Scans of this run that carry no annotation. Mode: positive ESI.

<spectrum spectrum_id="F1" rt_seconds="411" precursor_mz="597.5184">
<mz>113.132 133.087 141.165 177.111 183.210 221.135 223.154 265.164 271.261 272.267 309.195 315.289 327.200 353.219 371.225 415.252 416.254 510.407</mz>
<int>15 100 16 92 26 39 20 36 29 16 19 43 26 24 16 99 47 26</int>
</spectrum>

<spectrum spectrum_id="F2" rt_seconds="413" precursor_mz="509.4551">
<mz>133.086 134.092 158.932 177.111 178.117 182.086 183.209 221.139 271.264 283.178 283.215 303.164 315.294 327.202 328.201 371.232 414.759 421.347</mz>
<int>87 7 7 40 7 8 25 31 21 9 7 8 32 100 19 7 7 13</int>
</spectrum>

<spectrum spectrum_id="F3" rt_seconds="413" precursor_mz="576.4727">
<mz>123.040 144.106 187.113 233.080 243.155 261.107 337.102 338.100 350.358 363.762 365.140 421.259 479.253 479.388 531.663 547.843 558.390 573.469</mz>
<int>24 23 25 40 28 30 100 24 25 31 66 26 25 24 27 30 24 37</int>
</spectrum>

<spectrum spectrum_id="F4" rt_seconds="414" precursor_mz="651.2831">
<mz>115.111 132.932 163.074 168.104 173.158 189.038 221.142 275.816 294.210 295.699 334.858 337.104 338.108 339.109 365.137 366.136 581.218 615.383</mz>
<int>4 4 13 4 4 4 4 4 4 4 6 100 27 6 18 7 5 4</int>
</spectrum>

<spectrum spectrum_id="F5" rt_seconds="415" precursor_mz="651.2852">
<mz>133.086 307.141 312.258 316.932 325.186 337.105 338.112 339.110 345.237 346.224 349.157 365.134 366.140 375.211 376.965 463.332 555.853 618.647</mz>
<int>4 5 5 4 4 100 28 13 4 4 5 22 5 4 4 4 4 5</int>
</spectrum>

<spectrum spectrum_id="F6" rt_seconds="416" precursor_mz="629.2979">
<mz>129.982 153.091 165.083 179.062 210.139 283.094 295.200 325.195 327.179 337.104 338.111 344.229 353.046 365.126 433.946 441.341 503.415 611.428</mz>
<int>69 81 69 87 75 75 72 94 72 91 100 87 81 97 87 81 81 81</int>
</spectrum>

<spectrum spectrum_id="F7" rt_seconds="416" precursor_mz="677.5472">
<mz>149.057 163.075 187.010 197.143 262.170 288.972 311.726 336.249 337.104 338.107 365.138 366.137 407.210 447.308 454.350 463.340 530.962 634.352</mz>
<int>3 6 3 3 3 4 3 4 59 10 100 23 4 3 3 3 3 3</int>
</spectrum>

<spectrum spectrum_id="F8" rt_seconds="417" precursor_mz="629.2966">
<mz>95.090 152.998 160.996 163.080 164.080 210.116 261.106 305.870 311.258 325.197 337.103 338.112 351.818 432.109 479.001 490.262 525.328 626.477</mz>
<int>62 65 57 57 55 60 88 65 55 100 82 60 60 55 65 57 60 68</int>
</spectrum>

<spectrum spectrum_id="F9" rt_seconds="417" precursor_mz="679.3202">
<mz>95.053 163.074 189.123 314.858 325.251 337.104 338.107 339.154 365.136 365.242 366.139 367.143 368.148 374.287 462.104 508.262 583.070 677.487</mz>
<int>3 3 3 3 3 68 13 3 100 3 36 5 3 3 4 3 3 5</int>
</spectrum>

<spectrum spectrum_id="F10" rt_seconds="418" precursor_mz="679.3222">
<mz>105.033 133.086 177.110 256.064 265.163 334.884 336.374 337.104 338.107 339.109 365.136 366.138 367.142 428.278 571.310 619.657 638.686 677.491</mz>
<int>2 2 2 2 2 2 2 46 14 3 100 25 9 2 2 2 2 3</int>
</spectrum>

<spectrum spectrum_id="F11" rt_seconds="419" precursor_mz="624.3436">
<mz>105.034 163.076 164.077 193.058 207.046 221.118 222.117 237.172 243.093 245.075 337.106 369.133 370.126 427.172 443.344 607.242 620.465 621.439</mz>
<int>34 100 40 6 6 30 13 6 6 7 16 8 6 8 8 8 7 11</int>
</spectrum>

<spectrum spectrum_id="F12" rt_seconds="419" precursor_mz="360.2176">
<mz>105.033 121.021 159.024 163.075 163.104 164.078 165.087 239.154 241.181 251.054 277.188 281.124 289.162 335.204</mz>
<int>22 2 2 100 2 16 2 2 2 2 2 2 2 2</int>
</spectrum>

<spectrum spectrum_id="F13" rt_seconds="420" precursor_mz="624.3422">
<mz>105.035 105.919 121.100 129.071 147.078 163.075 164.078 165.082 190.051 221.115 239.126 311.256 338.111 369.129 370.138 427.166 454.952 588.440</mz>
<int>37 8 8 8 9 100 27 8 8 32 7 9 11 11 9 12 8 9</int>
</spectrum>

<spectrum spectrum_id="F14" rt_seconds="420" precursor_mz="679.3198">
<mz>133.084 177.114 188.099 263.153 276.156 285.288 318.213 337.104 338.106 339.114 365.137 365.192 366.141 367.140 377.189 669.448 669.942 676.485</mz>
<int>3 6 2 2 2 3 3 45 15 3 100 3 19 10 2 3 3 3</int>
</spectrum>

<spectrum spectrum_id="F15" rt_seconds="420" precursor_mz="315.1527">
<mz>105.034 106.037 117.944 149.060 150.061 151.065 266.846 285.058 287.160 295.050 313.195 313.261</mz>
<int>45 18 6 100 11 5 5 6 5 6 9 4</int>
</spectrum>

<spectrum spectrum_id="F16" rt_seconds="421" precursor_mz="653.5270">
<mz>133.087 144.077 155.098 266.174 277.095 337.105 338.108 339.109 340.113 365.131 451.418 458.857 479.053 497.309 616.340 645.450 649.514 651.218</mz>
<int>3 2 2 2 2 100 26 4 2 5 2 2 2 2 2 4 2 2</int>
</spectrum>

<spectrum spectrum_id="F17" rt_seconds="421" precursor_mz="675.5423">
<mz>103.080 115.075 134.088 145.848 149.061 177.113 318.250 337.105 338.104 353.165 365.082 365.137 365.702 366.139 530.027 655.003 672.515 673.495</mz>
<int>3 3 2 2 3 4 2 73 12 3 3 100 3 11 3 3 3 3</int>
</spectrum>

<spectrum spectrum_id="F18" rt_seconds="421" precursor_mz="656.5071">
<mz>117.095 131.075 176.113 311.294 333.188 337.104 338.111 339.108 365.132 366.147 377.209 546.852 644.931 645.456 653.464 653.962 654.467 654.966</mz>
<int>9 10 10 12 10 17 16 17 29 13 13 10 14 14 80 100 46 15</int>
</spectrum>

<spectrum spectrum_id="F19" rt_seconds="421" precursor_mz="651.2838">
<mz>117.088 177.111 197.221 241.246 258.152 295.699 312.290 337.106 338.110 339.112 340.217 365.138 549.313 644.948 645.458 645.946 646.446 648.219</mz>
<int>5 4 4 6 4 4 5 100 25 4 5 8 4 10 4 4 5 4</int>
</spectrum>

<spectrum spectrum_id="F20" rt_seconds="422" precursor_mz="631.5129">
<mz>117.093 133.084 189.017 261.108 278.168 311.296 337.105 409.128 410.135 507.198 508.205 622.935 623.438 623.934 625.416 626.934 629.236 629.467</mz>
<int>8 10 6 27 5 6 21 19 10 7 6 11 13 6 8 6 100 6</int>
</spectrum>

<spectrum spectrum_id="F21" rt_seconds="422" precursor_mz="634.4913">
<mz>111.071 124.076 133.084 134.088 177.108 311.294 320.136 337.103 373.199 377.208 525.223 549.356 622.935 623.439 631.451 631.950 632.364 632.454</mz>
<int>7 8 10 8 9 7 7 12 7 9 7 7 17 24 100 95 9 39</int>
</spectrum>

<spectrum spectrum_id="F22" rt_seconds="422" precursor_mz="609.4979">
<mz>111.071 117.095 124.083 133.085 163.077 177.111 285.279 295.152 331.215 337.101 365.129 393.214 457.312 548.587 600.921 601.419 601.926 603.920</mz>
<int>47 49 49 96 78 58 51 42 47 44 51 45 49 53 100 53 45 45</int>
</spectrum>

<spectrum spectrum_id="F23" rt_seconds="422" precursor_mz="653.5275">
<mz>157.086 227.184 264.131 337.104 337.158 338.042 338.109 339.109 340.113 365.138 365.204 366.143 372.263 375.057 416.060 445.766 611.891 637.536</mz>
<int>3 3 2 100 4 3 39 5 5 18 3 4 4 3 3 3 3 3</int>
</spectrum>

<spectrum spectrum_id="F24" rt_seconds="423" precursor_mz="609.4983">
<mz>117.091 124.083 133.087 163.075 177.111 199.125 221.117 221.144 267.157 365.148 370.123 394.322 395.359 443.304 600.921 601.428 601.913 603.406</mz>
<int>31 23 100 47 48 23 31 24 36 30 26 23 47 24 40 44 34 44</int>
</spectrum>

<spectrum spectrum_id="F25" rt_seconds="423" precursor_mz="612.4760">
<mz>124.080 133.084 177.111 199.097 243.152 267.159 289.165 333.181 337.105 378.228 600.924 601.427 601.944 602.439 603.402 609.438 609.942 610.438</mz>
<int>12 24 26 12 12 11 15 12 29 14 28 26 13 12 16 100 91 44</int>
</spectrum>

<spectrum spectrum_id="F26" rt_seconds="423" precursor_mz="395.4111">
<mz>105.035 105.069 123.115 127.149 133.084 143.083 151.101 159.120 173.018 177.109 195.123 199.149 221.136 259.150 264.024 325.293 377.326 378.330</mz>
<int>8 13 9 8 19 8 16 8 9 22 100 10 8 8 9 8 71 27</int>
</spectrum>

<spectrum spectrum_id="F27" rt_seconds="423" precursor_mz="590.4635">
<mz>133.085 144.076 177.112 289.163 337.103 353.217 365.135 377.217 571.381 578.910 579.412 579.915 580.418 581.388 581.892 587.425 587.924 588.427</mz>
<int>20 8 18 9 12 10 8 10 8 20 39 19 9 19 9 86 100 66</int>
</spectrum>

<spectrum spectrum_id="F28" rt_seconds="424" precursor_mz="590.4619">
<mz>133.083 146.096 157.092 241.135 251.126 305.158 327.762 337.104 365.130 578.912 579.417 579.915 581.388 587.427 587.925 588.426 588.929 590.455</mz>
<int>19 9 7 7 9 7 7 7 10 24 27 12 11 63 100 41 21 10</int>
</spectrum>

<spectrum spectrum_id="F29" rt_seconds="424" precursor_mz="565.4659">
<mz>102.068 133.088 177.110 307.193 307.273 317.693 333.182 337.113 349.777 377.210 443.314 556.896 557.397 557.902 559.364 559.861 559.888 563.376</mz>
<int>33 38 28 16 19 16 33 24 25 21 16 100 70 56 54 35 25 21</int>
</spectrum>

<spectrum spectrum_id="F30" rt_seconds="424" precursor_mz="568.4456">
<mz>133.084 177.110 285.281 289.168 377.214 458.781 463.252 473.291 556.900 557.401 557.892 559.371 559.885 560.385 565.409 565.911 566.417 566.910</mz>
<int>8 7 7 7 9 12 6 10 31 26 14 21 16 7 89 100 53 13</int>
</spectrum>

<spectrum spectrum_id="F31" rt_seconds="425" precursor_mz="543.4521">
<mz>124.084 133.086 177.111 233.076 331.174 333.185 337.106 377.216 436.771 499.052 510.013 534.882 535.386 535.886 536.397 537.360 537.864 538.365</mz>
<int>15 29 9 10 8 9 34 12 11 9 9 100 52 16 11 33 16 10</int>
</spectrum>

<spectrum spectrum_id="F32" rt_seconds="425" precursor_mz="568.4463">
<mz>111.071 133.085 177.114 276.995 329.307 333.191 337.108 556.892 557.396 557.904 558.405 559.377 559.880 565.409 565.541 565.911 566.411 566.919</mz>
<int>20 17 15 12 17 13 16 46 48 16 16 16 16 100 17 97 56 29</int>
</spectrum>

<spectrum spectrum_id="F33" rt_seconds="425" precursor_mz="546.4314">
<mz>102.067 133.087 177.110 221.142 337.102 353.216 377.215 428.767 437.281 534.885 535.383 535.886 537.358 537.863 538.367 543.398 543.898 544.400</mz>
<int>11 30 17 14 14 10 11 10 10 49 36 22 45 30 11 100 88 49</int>
</spectrum>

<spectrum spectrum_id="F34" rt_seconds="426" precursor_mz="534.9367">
<mz>108.088 254.146 285.281 305.158 309.186 329.291 371.789 372.232 382.182 393.813 429.262 436.772 437.273 437.825 478.365 516.091 526.370 532.321</mz>
<int>37 33 76 35 33 43 59 33 33 37 56 100 47 40 35 35 53 37</int>
</spectrum>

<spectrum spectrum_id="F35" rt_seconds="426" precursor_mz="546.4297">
<mz>117.088 133.085 177.111 329.306 337.103 338.107 350.272 377.216 534.889 535.385 535.887 536.379 537.358 537.862 543.397 543.899 544.400 544.900</mz>
<int>17 19 20 11 23 16 16 12 60 45 16 14 36 25 100 69 67 14</int>
</spectrum>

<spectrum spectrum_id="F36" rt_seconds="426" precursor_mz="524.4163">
<mz>133.086 134.090 177.115 221.139 333.192 377.215 414.762 427.302 512.872 513.373 513.878 514.378 515.347 515.847 521.384 521.886 522.388 522.894</mz>
<int>15 8 9 8 8 10 7 8 54 41 22 9 49 22 88 100 44 14</int>
</spectrum>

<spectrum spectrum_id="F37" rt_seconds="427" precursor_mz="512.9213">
<mz>133.084 134.088 188.107 221.138 239.154 257.058 317.722 319.255 327.760 349.762 393.802 397.281 406.250 414.763 415.817 485.357 503.304 504.361</mz>
<int>49 43 46 100 43 43 46 41 66 51 64 48 89 74 46 46 72 92</int>
</spectrum>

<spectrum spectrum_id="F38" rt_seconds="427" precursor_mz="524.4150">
<mz>124.081 133.086 177.112 286.285 414.768 504.853 512.876 513.372 513.871 515.349 515.855 516.349 521.211 521.383 521.887 522.228 522.389 522.887</mz>
<int>12 35 28 13 30 12 80 71 19 58 21 14 18 96 100 14 50 13</int>
</spectrum>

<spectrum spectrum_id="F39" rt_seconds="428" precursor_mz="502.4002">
<mz>133.087 177.115 199.123 265.162 384.234 392.747 395.222 482.347 490.857 491.361 491.864 493.336 493.839 494.340 499.372 499.871 500.372 500.877</mz>
<int>37 18 11 11 10 10 16 11 68 72 25 55 41 27 100 73 27 11</int>
</spectrum>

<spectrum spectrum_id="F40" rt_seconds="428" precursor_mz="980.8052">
<mz>91.053 133.082 182.118 221.133 229.073 259.147 310.082 366.139 377.224 379.231 627.327 633.767 635.354 729.353 740.888 813.806 937.221 963.666</mz>
<int>96 74 78 70 70 70 81 89 81 85 74 85 74 100 74 85 74 85</int>
</spectrum>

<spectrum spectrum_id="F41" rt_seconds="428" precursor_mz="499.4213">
<mz>125.097 133.086 177.089 276.166 285.278 295.689 327.759 371.795 392.746 393.251 395.220 449.304 490.858 491.360 491.861 493.335 493.837 494.340</mz>
<int>7 18 10 8 7 9 15 8 8 10 8 8 100 80 29 54 38 9</int>
</spectrum>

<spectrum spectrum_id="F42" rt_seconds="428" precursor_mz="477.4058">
<mz>102.069 133.085 177.115 221.137 285.280 286.281 320.181 333.191 362.220 370.738 373.211 468.845 469.345 469.850 470.350 471.322 471.825 472.328</mz>
<int>7 12 6 6 7 6 6 6 7 8 12 100 72 20 7 44 26 6</int>
</spectrum>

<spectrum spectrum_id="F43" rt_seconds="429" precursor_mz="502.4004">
<mz>133.086 177.092 276.149 333.182 334.182 337.162 361.237 377.205 490.860 491.358 491.853 493.335 494.337 494.840 499.368 499.870 500.374 500.857</mz>
<int>28 10 13 11 15 11 10 14 63 49 33 76 11 14 100 42 29 24</int>
</spectrum>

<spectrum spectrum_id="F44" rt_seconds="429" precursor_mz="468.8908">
<mz>133.085 221.138 230.151 243.158 261.111 265.165 266.125 285.282 298.169 317.703 329.307 362.224 362.728 370.737 371.234 374.222 460.338 460.831</mz>
<int>73 90 40 43 33 79 33 44 33 59 52 100 96 72 54 38 80 35</int>
</spectrum>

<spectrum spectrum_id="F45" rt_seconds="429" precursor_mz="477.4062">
<mz>133.087 177.114 254.137 317.708 329.305 337.103 362.220 370.733 373.714 374.714 460.331 468.845 469.345 469.850 470.354 471.323 471.822 472.322</mz>
<int>8 7 5 6 7 6 8 14 5 5 5 100 62 14 8 79 28 7</int>
</spectrum>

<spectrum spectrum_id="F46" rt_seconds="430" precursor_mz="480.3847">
<mz>133.089 141.112 155.179 197.226 218.098 233.064 333.190 362.224 362.722 373.213 468.846 469.347 469.843 471.320 471.821 472.320 477.359 477.859</mz>
<int>18 38 22 22 24 19 21 23 26 17 77 49 49 100 60 53 37 57</int>
</spectrum>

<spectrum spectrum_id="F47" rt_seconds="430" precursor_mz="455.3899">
<mz>102.067 133.087 177.114 210.115 241.256 254.143 329.304 340.208 348.717 351.199 352.261 438.315 446.832 447.332 447.834 448.337 449.311 449.814</mz>
<int>6 21 6 6 6 6 6 11 16 12 6 11 100 53 18 7 92 31</int>
</spectrum>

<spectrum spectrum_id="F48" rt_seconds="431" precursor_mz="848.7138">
<mz>111.119 133.085 177.112 205.142 221.140 265.170 285.281 285.323 309.188 329.304 353.214 367.137 397.245 573.356 587.775 780.603 831.605 832.610</mz>
<int>8 37 18 7 14 14 9 9 14 12 7 9 11 9 7 7 100 42</int>
</spectrum>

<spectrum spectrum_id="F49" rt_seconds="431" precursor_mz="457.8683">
<mz>133.087 141.115 177.113 232.131 254.145 329.300 340.209 340.707 351.198 446.829 447.330 447.836 449.312 449.809 450.313 455.346 455.845 456.349</mz>
<int>17 15 23 20 16 24 18 14 26 66 93 21 100 65 35 23 39 31</int>
</spectrum>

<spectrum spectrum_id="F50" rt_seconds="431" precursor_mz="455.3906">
<mz>133.086 141.113 166.091 221.143 265.157 289.033 340.710 348.721 351.204 351.702 432.824 435.276 446.831 447.331 447.837 448.352 449.310 449.810</mz>
<int>12 10 7 7 13 8 13 24 13 13 7 8 100 74 27 8 52 33</int>
</spectrum>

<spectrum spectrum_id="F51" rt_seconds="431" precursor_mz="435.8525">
<mz>133.085 177.111 188.102 199.128 210.116 221.137 318.191 327.207 329.188 329.684 340.202 424.820 425.320 425.821 427.296 427.798 428.298 433.832</mz>
<int>13 9 12 9 11 9 16 12 26 12 11 48 36 11 100 38 23 14</int>
</spectrum>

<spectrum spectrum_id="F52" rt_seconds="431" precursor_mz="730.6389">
<mz>115.115 117.094 173.156 231.196 251.160 253.149 290.241 309.226 320.232 326.895 347.276 349.261 413.368 435.081 564.370 713.535 714.541 725.417</mz>
<int>100 47 93 78 44 58 44 62 49 64 49 47 51 71 69 47 71 47</int>
</spectrum>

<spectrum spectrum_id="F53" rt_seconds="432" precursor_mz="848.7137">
<mz>133.085 141.164 177.113 197.230 221.138 223.148 285.278 289.175 309.190 329.298 441.273 479.314 479.399 537.759 807.999 831.607 832.608 835.788</mz>
<int>25 10 26 9 10 11 33 10 14 20 13 10 9 13 17 100 22 10</int>
</spectrum>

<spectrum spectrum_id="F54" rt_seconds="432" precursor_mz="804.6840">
<mz>111.115 117.095 133.087 177.116 205.148 221.137 223.159 285.277 286.285 293.177 309.189 329.304 397.240 441.256 529.321 531.264 787.577 788.584</mz>
<int>9 9 44 20 9 24 11 12 12 12 20 14 14 12 20 9 100 30</int>
</spectrum>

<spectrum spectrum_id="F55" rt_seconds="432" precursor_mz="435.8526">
<mz>125.983 133.089 145.062 177.112 199.021 252.178 318.193 328.262 329.183 372.167 377.219 424.818 425.319 425.812 427.296 427.792 428.306 433.327</mz>
<int>9 12 8 8 12 10 17 9 16 10 11 13 25 19 100 39 18 14</int>
</spectrum>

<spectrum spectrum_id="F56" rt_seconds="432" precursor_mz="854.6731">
<mz>184.082 321.219 332.860 337.081 339.004 365.135 399.074 438.268 490.201 499.071 793.963 803.127 833.601 837.557 850.637 850.984 851.651 852.646</mz>
<int>19 20 22 19 19 18 21 17 17 18 19 19 12 14 100 21 20 28</int>
</spectrum>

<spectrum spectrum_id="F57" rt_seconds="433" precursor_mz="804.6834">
<mz>133.087 177.112 221.135 285.273 309.190 329.305 372.984 398.249 538.631 567.443 591.360 787.578 788.584 789.570 789.584 789.601 790.587 802.490</mz>
<int>20 26 11 19 11 13 8 9 9 10 13 100 44 22 13 20 14 11</int>
</spectrum>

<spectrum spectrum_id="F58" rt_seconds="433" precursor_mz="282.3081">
<mz>97.101 108.086 109.102 111.116 114.090 114.128 123.116 125.102 135.119 151.147 157.062 191.187 223.204 240.234 240.274 247.241 265.253 266.253</mz>
<int>27 16 15 23 36 15 17 15 23 16 15 19 16 25 19 60 100 18</int>
</spectrum>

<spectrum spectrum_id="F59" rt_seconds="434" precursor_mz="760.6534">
<mz>133.087 134.089 177.112 197.225 221.140 241.255 265.161 285.279 309.190 329.305 397.228 417.356 441.270 449.307 547.333 743.550 744.554 745.555</mz>
<int>21 9 46 12 15 10 10 27 13 26 7 9 7 9 11 100 39 11</int>
</spectrum>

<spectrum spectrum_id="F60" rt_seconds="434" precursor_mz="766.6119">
<mz>116.983 221.137 222.145 272.153 307.265 337.102 383.739 449.292 451.283 457.776 530.320 717.316 745.561 746.545 754.539 762.579 763.578 764.588</mz>
<int>38 47 41 52 45 38 43 53 40 45 41 40 52 57 45 100 83 50</int>
</spectrum>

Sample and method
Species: Homo sapiens
Acquired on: maXis
Material: skin swab
Title: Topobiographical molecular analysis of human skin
